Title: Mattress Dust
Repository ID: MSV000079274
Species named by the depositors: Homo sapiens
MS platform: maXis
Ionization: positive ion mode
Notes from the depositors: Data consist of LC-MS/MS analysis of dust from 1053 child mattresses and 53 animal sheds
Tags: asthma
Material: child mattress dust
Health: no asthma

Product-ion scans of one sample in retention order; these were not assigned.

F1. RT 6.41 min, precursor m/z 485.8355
mz_values <- c(226.253, 227.259, 278.197, 327.197, 410.278, 485.836)
intensity_values <- c(14, 5, 4, 4, 4, 100)

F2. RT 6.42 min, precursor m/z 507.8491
mz_values <- c(226.253, 227.254, 270.282, 283.162, 304.684, 322.219, 326.701, 348.709, 424.254, 507.849)
intensity_values <- c(10, 3, 6, 3, 8, 3, 9, 3, 3, 100)

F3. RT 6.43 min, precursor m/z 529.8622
mz_values <- c(102.090, 226.253, 227.258, 270.280, 304.684, 322.220, 326.700, 410.268, 445.765, 529.861)
intensity_values <- c(3, 10, 5, 7, 5, 3, 4, 4, 5, 100)

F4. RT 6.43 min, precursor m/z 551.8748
mz_values <- c(226.254, 304.685, 305.187, 322.216, 346.293, 348.711, 467.779, 542.356, 551.876)
intensity_values <- c(7, 4, 4, 4, 4, 4, 3, 3, 100)

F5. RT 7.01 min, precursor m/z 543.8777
mz_values <- c(254.290, 255.283, 305.178, 410.271, 445.766, 507.271, 543.876)
intensity_values <- c(12, 5, 5, 8, 8, 6, 100)

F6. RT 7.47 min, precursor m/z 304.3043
mz_values <- c(91.055, 212.239, 213.241, 304.302)
intensity_values <- c(25, 100, 11, 53)

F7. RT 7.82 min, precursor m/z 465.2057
mz_values <- c(365.149, 383.158, 385.291, 386.295, 387.292, 401.167, 419.179, 420.183, 437.186, 460.166)
intensity_values <- c(8, 9, 100, 24, 4, 11, 20, 13, 19, 5)

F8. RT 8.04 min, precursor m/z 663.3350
mz_values <- c(543.387, 544.385, 663.334)
intensity_values <- c(7, 4, 100)

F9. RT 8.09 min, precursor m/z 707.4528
mz_values <- c(607.410, 707.455)
intensity_values <- c(5, 100)

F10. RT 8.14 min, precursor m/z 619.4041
mz_values <- c(619.313, 619.404)
intensity_values <- c(4, 100)

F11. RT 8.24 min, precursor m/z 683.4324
mz_values <- c(683.431)
intensity_values <- c(100)

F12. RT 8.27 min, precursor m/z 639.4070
mz_values <- c(553.302, 639.407)
intensity_values <- c(4, 100)

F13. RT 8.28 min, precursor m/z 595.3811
mz_values <- c(509.269, 595.381)
intensity_values <- c(3, 100)

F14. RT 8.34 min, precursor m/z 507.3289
mz_values <- c(155.069, 171.061, 177.113, 243.120, 381.191, 397.173, 415.184, 421.225, 433.189, 451.209, 507.329)
intensity_values <- c(2, 3, 1, 2, 2, 2, 2, 3, 2, 3, 100)

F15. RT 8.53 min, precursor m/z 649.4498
mz_values <- c(649.450)
intensity_values <- c(100)

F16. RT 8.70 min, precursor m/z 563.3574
mz_values <- c(177.117, 561.394, 563.356)
intensity_values <- c(5, 29, 100)

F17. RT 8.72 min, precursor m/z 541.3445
mz_values <- c(166.091, 177.112, 340.316, 377.219, 539.348, 541.344)
intensity_values <- c(5, 7, 5, 9, 7, 100)

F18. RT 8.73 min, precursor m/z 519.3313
mz_values <- c(133.087, 144.079, 162.988, 166.093, 289.163, 375.213, 377.212, 516.322, 516.823, 517.371, 519.331)
intensity_values <- c(3, 5, 4, 4, 4, 3, 3, 6, 3, 23, 100)

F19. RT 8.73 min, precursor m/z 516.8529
mz_values <- c(133.086, 144.077, 166.090, 177.113, 221.137, 289.170, 333.186, 375.194, 377.216, 494.319)
intensity_values <- c(100, 57, 66, 57, 34, 39, 63, 30, 77, 43)

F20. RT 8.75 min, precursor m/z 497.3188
mz_values <- c(133.087, 144.077, 166.090, 375.201, 419.230, 494.304, 494.821, 497.319)
intensity_values <- c(6, 5, 3, 5, 3, 7, 4, 100)

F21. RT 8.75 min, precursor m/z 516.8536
mz_values <- c(133.086, 144.077, 377.218, 435.225)
intensity_values <- c(100, 96, 49, 43)

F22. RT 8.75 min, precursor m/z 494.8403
mz_values <- c(133.088, 144.077, 166.090, 177.113, 188.103, 221.136, 289.163, 377.216, 427.213, 428.206, 443.293, 482.266)
intensity_values <- c(82, 88, 52, 91, 60, 71, 43, 51, 100, 35, 54, 49)

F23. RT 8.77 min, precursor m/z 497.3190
mz_values <- c(133.085, 144.078, 166.090, 333.185, 427.212, 494.309, 494.809, 497.319)
intensity_values <- c(6, 4, 5, 5, 4, 3, 5, 100)

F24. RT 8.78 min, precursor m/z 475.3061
mz_values <- c(133.087, 144.079, 375.212, 377.218, 472.304, 472.798, 473.345, 475.305)
intensity_values <- c(4, 5, 4, 4, 3, 5, 9, 100)

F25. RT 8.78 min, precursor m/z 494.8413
mz_values <- c(133.086, 144.083, 177.113, 289.161, 333.187, 375.193, 377.222, 427.210)
intensity_values <- c(76, 91, 100, 54, 74, 50, 60, 93)

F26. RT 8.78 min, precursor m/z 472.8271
mz_values <- c(144.077, 166.089, 177.114, 289.165, 309.191, 333.191, 377.216, 437.227, 450.280)
intensity_values <- c(100, 47, 52, 59, 42, 60, 73, 43, 39)

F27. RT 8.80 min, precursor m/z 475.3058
mz_values <- c(133.087, 144.076, 166.090, 177.112, 188.103, 472.302, 472.801, 473.342, 475.303)
intensity_values <- c(6, 10, 6, 4, 4, 3, 5, 11, 100)

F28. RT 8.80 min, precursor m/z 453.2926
mz_values <- c(450.783, 451.285, 453.292)
intensity_values <- c(8, 6, 100)

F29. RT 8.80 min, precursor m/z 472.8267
mz_values <- c(133.085, 166.088, 177.109, 221.143, 333.188, 450.284)
intensity_values <- c(100, 60, 54, 59, 89, 73)

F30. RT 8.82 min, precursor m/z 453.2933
mz_values <- c(177.112, 421.238, 437.223, 450.287, 450.784, 453.291)
intensity_values <- c(9, 5, 4, 10, 8, 100)

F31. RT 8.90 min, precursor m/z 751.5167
mz_values <- c(751.516)
intensity_values <- c(100)

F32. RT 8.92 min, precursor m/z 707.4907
mz_values <- c(707.388, 707.491, 707.715)
intensity_values <- c(1, 100, 1)

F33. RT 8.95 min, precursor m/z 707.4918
mz_values <- c(707.491)
intensity_values <- c(100)

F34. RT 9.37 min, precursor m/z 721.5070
mz_values <- c(283.266, 721.506)
intensity_values <- c(7, 100)

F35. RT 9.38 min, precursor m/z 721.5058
mz_values <- c(720.432, 721.505)
intensity_values <- c(3, 100)

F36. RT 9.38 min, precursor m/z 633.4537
mz_values <- c(633.455)
intensity_values <- c(100)

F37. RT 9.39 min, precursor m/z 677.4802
mz_values <- c(677.478)
intensity_values <- c(100)

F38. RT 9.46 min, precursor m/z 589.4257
mz_values <- c(341.303, 589.428)
intensity_values <- c(2, 100)

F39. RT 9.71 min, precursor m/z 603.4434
mz_values <- c(603.443)
intensity_values <- c(100)

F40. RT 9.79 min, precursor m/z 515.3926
mz_values <- c(515.391)
intensity_values <- c(100)

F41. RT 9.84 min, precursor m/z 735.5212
mz_values <- c(735.521)
intensity_values <- c(100)

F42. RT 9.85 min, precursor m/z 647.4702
mz_values <- c(647.469)
intensity_values <- c(100)

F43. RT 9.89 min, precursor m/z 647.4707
mz_values <- c(647.471)
intensity_values <- c(100)

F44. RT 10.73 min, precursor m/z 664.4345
mz_values <- c(133.084, 221.131, 377.222, 664.437)
intensity_values <- c(8, 5, 5, 100)

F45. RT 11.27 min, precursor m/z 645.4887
mz_values <- c(645.489)
intensity_values <- c(100)

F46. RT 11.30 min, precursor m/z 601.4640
mz_values <- c(599.328, 601.464)
intensity_values <- c(2, 100)

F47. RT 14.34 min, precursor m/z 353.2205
mz_values <- c(124.086, 148.088, 149.089, 189.114, 230.141, 231.142, 254.146)
intensity_values <- c(14, 47, 5, 7, 100, 16, 7)
